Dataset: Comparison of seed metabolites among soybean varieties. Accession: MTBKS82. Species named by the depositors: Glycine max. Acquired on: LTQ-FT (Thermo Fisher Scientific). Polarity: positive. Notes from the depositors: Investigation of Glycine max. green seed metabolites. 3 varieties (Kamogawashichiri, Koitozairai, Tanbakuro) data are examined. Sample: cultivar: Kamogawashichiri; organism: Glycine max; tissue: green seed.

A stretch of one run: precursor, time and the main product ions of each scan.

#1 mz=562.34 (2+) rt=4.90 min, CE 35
210.23, 5 | 307.34, 7 | 343.37, 4 | 400.50, 29 | 401.34, 6 | 432.55, 16 | 433.40, 5 | 441.08, 7 | 442.03, 4 | 475.13, 23 | 476.06, 7 | 483.77, 5 | 484.51, 5 | 497.94, 5 | 498.68, 3 | 531.64, 29 | 533.33, 96 | 534.10, 100 | 534.98, 15 | 540.69, 5 | 553.60, 21 | 554.63, 7 | 799.46, 10 | 800.47, 4 | 856.46, 20 | 857.53, 12 | 858.55, 7 | 896.63, 3

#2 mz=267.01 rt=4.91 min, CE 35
224.09, 9 | 225.01, 100 | 225.95, 96 | 227.04, 11 | 242.78, 19 | 243.86, 18

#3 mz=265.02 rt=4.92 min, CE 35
223.98, 100 | 225.01, 19 | 241.73, 19 | 242.89, 4

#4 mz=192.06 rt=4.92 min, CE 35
150.07, 17 | 151.02, 100 | 152.03, 4

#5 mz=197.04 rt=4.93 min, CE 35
151.08, 100

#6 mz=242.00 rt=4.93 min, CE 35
223.95, 100 | 225.00, 5 | 241.80, 8

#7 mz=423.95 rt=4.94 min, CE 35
382.96, 100 | 383.96, 15 | 399.72, 3 | 400.55, 22

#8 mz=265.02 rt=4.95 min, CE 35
224.01, 100 | 225.02, 19 | 241.81, 20

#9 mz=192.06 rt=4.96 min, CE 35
150.05, 28 | 151.00, 100 | 151.97, 10

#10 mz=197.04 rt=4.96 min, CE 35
150.98, 100

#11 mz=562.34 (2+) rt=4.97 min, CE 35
307.35, 5 | 343.50, 4 | 400.53, 17 | 401.55, 3 | 432.31, 6 | 433.04, 7 | 441.19, 4 | 442.20, 3 | 475.09, 14 | 484.23, 5 | 531.62, 18 | 532.58, 8 | 533.62, 100 | 534.60, 32 | 540.52, 3 | 553.59, 16 | 554.41, 4 | 799.34, 4 | 856.50, 11 | 857.53, 7 | 858.48, 5

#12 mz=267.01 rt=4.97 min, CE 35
224.14, 11 | 225.01, 92 | 225.98, 100 | 227.06, 15 | 242.77, 19 | 243.79, 18

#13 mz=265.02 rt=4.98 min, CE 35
223.94, 100 | 225.01, 18 | 241.83, 20

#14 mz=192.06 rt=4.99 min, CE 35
150.04, 28 | 151.01, 100 | 152.00, 9

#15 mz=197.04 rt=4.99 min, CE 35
150.95, 100

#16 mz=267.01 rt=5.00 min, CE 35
224.14, 12 | 225.07, 100 | 226.01, 94 | 227.06, 14 | 242.78, 20 | 243.84, 18

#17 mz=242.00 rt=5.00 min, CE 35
223.98, 100 | 225.04, 7 | 241.86, 8

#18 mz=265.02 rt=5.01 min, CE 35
223.93, 100 | 225.00, 16 | 241.80, 18

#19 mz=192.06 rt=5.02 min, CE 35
150.05, 34 | 151.04, 100 | 152.00, 8

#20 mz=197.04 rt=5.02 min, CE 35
151.01, 100

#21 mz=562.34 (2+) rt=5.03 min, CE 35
210.11, 5 | 307.30, 7 | 371.07, 4 | 400.30, 20 | 401.12, 10 | 432.39, 14 | 433.36, 5 | 441.08, 7 | 475.09, 21 | 476.16, 11 | 483.81, 5 | 497.97, 5 | 522.88, 5 | 531.66, 35 | 532.58, 11 | 533.37, 97 | 534.11, 100 | 534.90, 14 | 540.61, 9 | 553.42, 18 | 554.16, 13 | 799.44, 10 | 800.52, 6 | 856.48, 23 | 857.50, 15 | 858.54, 7 | 896.48, 4 | 897.70, 4

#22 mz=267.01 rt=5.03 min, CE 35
224.11, 10 | 225.06, 100 | 226.00, 92 | 227.07, 12 | 242.87, 17 | 243.87, 17

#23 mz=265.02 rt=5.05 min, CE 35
223.91, 100 | 224.93, 19 | 241.79, 17 | 242.81, 3

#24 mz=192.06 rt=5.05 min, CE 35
150.00, 39 | 151.04, 100 | 152.08, 12

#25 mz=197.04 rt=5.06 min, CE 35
150.97, 100

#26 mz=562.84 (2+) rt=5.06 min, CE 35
210.20, 5 | 307.27, 7 | 343.52, 4 | 400.48, 23 | 401.39, 8 | 432.25, 8 | 433.12, 6 | 440.94, 6 | 442.05, 6 | 475.13, 21 | 476.09, 6 | 484.11, 6 | 497.80, 4 | 531.67, 30 | 532.59, 12 | 533.36, 87 | 534.12, 100 | 535.03, 18 | 540.67, 5 | 553.65, 29 | 554.60, 7 | 799.43, 10 | 800.55, 6 | 856.53, 21 | 857.56, 12 | 858.42, 6 | 859.19, 4 | 896.68, 5

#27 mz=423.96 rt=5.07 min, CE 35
382.87, 100 | 383.99, 22 | 399.81, 5 | 400.57, 22

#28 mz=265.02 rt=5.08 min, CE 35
223.97, 100 | 225.05, 18 | 241.81, 17 | 242.82, 4

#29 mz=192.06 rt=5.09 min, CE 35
150.02, 52 | 150.98, 100 | 151.96, 17

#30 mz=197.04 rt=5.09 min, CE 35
150.95, 100

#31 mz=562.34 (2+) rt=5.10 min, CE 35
307.22, 5 | 400.55, 13 | 401.43, 3 | 432.30, 6 | 433.06, 6 | 441.27, 3 | 441.98, 4 | 474.83, 9 | 475.61, 9 | 483.96, 5 | 531.39, 13 | 532.17, 13 | 533.64, 100 | 534.59, 31 | 540.53, 3 | 553.64, 15 | 799.42, 5 | 856.51, 14 | 857.60, 8 | 858.53, 4 | 896.55, 3

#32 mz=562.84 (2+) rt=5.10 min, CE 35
210.16, 4 | 307.36, 7 | 400.50, 26 | 401.56, 5 | 432.51, 13 | 433.50, 4 | 441.10, 5 | 442.10, 9 | 475.06, 24 | 475.94, 5 | 484.04, 8 | 531.69, 30 | 532.44, 7 | 533.37, 85 | 534.12, 100 | 535.06, 17 | 540.41, 4 | 553.41, 14 | 554.15, 13 | 685.53, 3 | 799.43, 10 | 856.48, 19 | 857.62, 11 | 858.58, 6 | 896.60, 4

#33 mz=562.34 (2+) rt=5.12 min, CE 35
210.29, 4 | 307.25, 8 | 343.44, 5 | 370.87, 4 | 400.55, 23 | 401.48, 7 | 432.42, 10 | 433.58, 5 | 442.28, 5 | 475.13, 22 | 476.15, 6 | 483.76, 7 | 531.73, 30 | 532.56, 9 | 533.32, 86 | 534.07, 100 | 535.03, 16 | 540.46, 4 | 553.47, 19 | 554.27, 12 | 799.52, 8 | 800.51, 4 | 856.55, 22 | 857.54, 10 | 858.56, 9 | 896.53, 4

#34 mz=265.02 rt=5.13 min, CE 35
223.99, 100 | 224.98, 17 | 241.76, 18 | 242.87, 3

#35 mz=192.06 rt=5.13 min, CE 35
150.02, 53 | 151.00, 100 | 151.96, 26

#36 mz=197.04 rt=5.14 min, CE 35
150.97, 100

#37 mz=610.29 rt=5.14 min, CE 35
195.16, 15 | 236.16, 6 | 336.35, 3 | 365.25, 12 | 366.38, 4 | 368.33, 10 | 396.66, 13 | 397.28, 90 | 398.29, 29 | 399.41, 3 | 436.27, 10 | 437.33, 4 | 448.28, 100 | 449.29, 26 | 450.27, 3 | 577.28, 24 | 578.34, 8 | 592.61, 3

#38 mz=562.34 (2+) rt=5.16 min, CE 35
210.21, 3 | 307.38, 5 | 343.48, 4 | 400.46, 15 | 432.52, 10 | 441.25, 4 | 442.04, 4 | 475.06, 16 | 476.17, 4 | 484.08, 7 | 531.42, 11 | 532.20, 12 | 533.60, 100 | 534.56, 30 | 553.59, 12 | 554.46, 3 | 799.41, 6 | 800.53, 3 | 856.48, 14 | 857.54, 9 | 858.60, 4

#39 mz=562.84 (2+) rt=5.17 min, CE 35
210.13, 3 | 307.26, 5 | 343.48, 3 | 370.97, 3 | 400.58, 17 | 432.28, 6 | 433.08, 7 | 441.19, 8 | 442.15, 4 | 474.82, 11 | 475.66, 12 | 531.41, 8 | 532.17, 13 | 533.61, 100 | 534.61, 32 | 541.02, 4 | 553.59, 18 | 554.60, 4 | 799.38, 6 | 800.44, 4 | 856.46, 13 | 857.54, 9 | 858.50, 5

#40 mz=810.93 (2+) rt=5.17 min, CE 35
665.85, 10 | 666.52, 10 | 679.77, 31 | 680.64, 40 | 722.67, 16 | 723.70, 6 | 727.68, 6 | 736.63, 100 | 737.56, 15 | 779.47, 3 | 788.18, 16 | 789.09, 4 | 793.29, 7 | 794.11, 7 | 994.56, 5 | 1065.44, 7 | 1066.45, 6 | 1164.57, 23 | 1165.58, 11 | 1166.63, 5 | 1221.59, 7 | 1222.66, 10 | 1223.71, 3

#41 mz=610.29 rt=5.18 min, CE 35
195.09, 16 | 236.12, 9 | 336.31, 3 | 365.26, 14 | 366.27, 5 | 368.23, 12 | 395.39, 3 | 396.34, 5 | 397.28, 100 | 398.31, 30 | 399.33, 4 | 436.34, 13 | 448.24, 93 | 449.24, 26 | 577.35, 25 | 578.33, 8 | 592.26, 4

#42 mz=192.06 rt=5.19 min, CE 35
149.99, 76 | 151.05, 100 | 151.99, 35

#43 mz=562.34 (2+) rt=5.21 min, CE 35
307.34, 4 | 343.44, 3 | 400.53, 14 | 401.50, 4 | 432.59, 10 | 441.11, 4 | 475.11, 13 | 475.96, 4 | 483.85, 4 | 531.67, 23 | 532.70, 11 | 533.67, 100 | 534.60, 27 | 553.59, 15 | 799.44, 4 | 800.40, 4 | 856.49, 13 | 857.51, 9 | 858.47, 4

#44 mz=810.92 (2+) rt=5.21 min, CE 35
308.26, 6 | 456.40, 3 | 609.47, 4 | 666.12, 28 | 667.07, 4 | 679.83, 64 | 680.56, 47 | 681.48, 5 | 722.72, 22 | 723.52, 7 | 727.72, 9 | 728.45, 3 | 736.37, 100 | 737.09, 85 | 737.96, 8 | 788.24, 26 | 789.03, 5 | 793.20, 11 | 794.01, 5 | 994.44, 7 | 995.57, 5 | 1065.57, 10 | 1066.48, 5 | 1164.57, 25 | 1165.53, 17 | 1166.56, 4 | 1221.60, 14 | 1222.64, 11

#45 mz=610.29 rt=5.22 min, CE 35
195.15, 14 | 236.22, 8 | 365.26, 12 | 366.30, 5 | 368.26, 12 | 397.22, 98 | 398.39, 25 | 434.28, 3 | 436.24, 12 | 448.29, 100 | 449.27, 26 | 450.28, 3 | 577.34, 23 | 578.42, 8 | 591.51, 3

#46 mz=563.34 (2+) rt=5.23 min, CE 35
307.32, 4 | 400.60, 16 | 401.56, 5 | 432.58, 9 | 441.23, 5 | 475.11, 13 | 476.17, 5 | 484.10, 4 | 497.99, 3 | 531.69, 18 | 532.54, 9 | 533.66, 100 | 534.60, 30 | 553.62, 15 | 554.39, 4 | 799.44, 6 | 856.57, 11 | 857.54, 7 | 858.66, 5

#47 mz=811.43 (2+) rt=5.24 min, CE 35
665.79, 7 | 666.55, 12 | 680.10, 58 | 680.95, 9 | 681.59, 4 | 722.67, 18 | 723.53, 5 | 727.55, 4 | 736.61, 100 | 737.49, 17 | 738.15, 5 | 787.89, 8 | 788.54, 10 | 793.26, 9 | 793.97, 4 | 994.44, 6 | 995.46, 3 | 1065.55, 8 | 1066.59, 6 | 1164.59, 16 | 1165.57, 13 | 1166.63, 4 | 1221.64, 9 | 1222.57, 6

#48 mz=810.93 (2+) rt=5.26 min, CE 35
308.27, 4 | 657.44, 5 | 666.13, 36 | 666.97, 8 | 679.83, 70 | 680.61, 70 | 681.67, 7 | 722.40, 19 | 723.20, 16 | 727.62, 8 | 728.42, 4 | 736.35, 97 | 737.06, 100 | 737.88, 7 | 788.19, 31 | 789.18, 7 | 793.24, 8 | 794.04, 5 | 994.56, 9 | 1065.58, 12 | 1066.63, 10 | 1067.57, 7 | 1164.59, 39 | 1165.54, 19 | 1166.68, 8 | 1221.61, 15 | 1222.75, 13 | 1223.71, 4

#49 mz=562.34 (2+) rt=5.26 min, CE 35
210.23, 4 | 307.27, 7 | 343.44, 4 | 400.48, 21 | 401.45, 10 | 432.51, 12 | 433.57, 9 | 441.69, 8 | 442.35, 5 | 475.14, 27 | 476.12, 10 | 483.82, 7 | 497.87, 4 | 531.68, 27 | 532.53, 10 | 533.39, 88 | 534.07, 100 | 534.99, 14 | 540.41, 4 | 541.11, 4 | 542.89, 4 | 553.63, 25 | 799.54, 11 | 800.54, 7 | 856.48, 17 | 857.53, 14 | 858.49, 4 | 896.74, 4

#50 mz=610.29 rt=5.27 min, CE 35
174.21, 3 | 195.07, 15 | 224.22, 5 | 236.25, 10 | 365.27, 13 | 366.31, 5 | 368.08, 10 | 381.25, 3 | 395.25, 3 | 396.26, 6 | 397.30, 96 | 398.40, 22 | 399.39, 6 | 436.23, 16 | 437.36, 3 | 448.26, 100 | 449.29, 21 | 450.36, 5 | 577.31, 21 | 578.33, 9 | 592.23, 4

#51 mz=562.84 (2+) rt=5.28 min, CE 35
210.17, 4 | 307.29, 5 | 370.98, 4 | 400.57, 17 | 401.56, 5 | 432.45, 12 | 441.19, 6 | 442.11, 4 | 475.00, 14 | 475.99, 13 | 484.32, 4 | 497.88, 3 | 519.68, 3 | 531.72, 28 | 532.47, 12 | 533.57, 100 | 534.56, 30 | 535.50, 4 | 540.70, 6 | 553.60, 28 | 799.48, 9 | 800.56, 6 | 856.54, 19 | 857.57, 12 | 858.62, 6 | 896.51, 4 | 994.59, 4
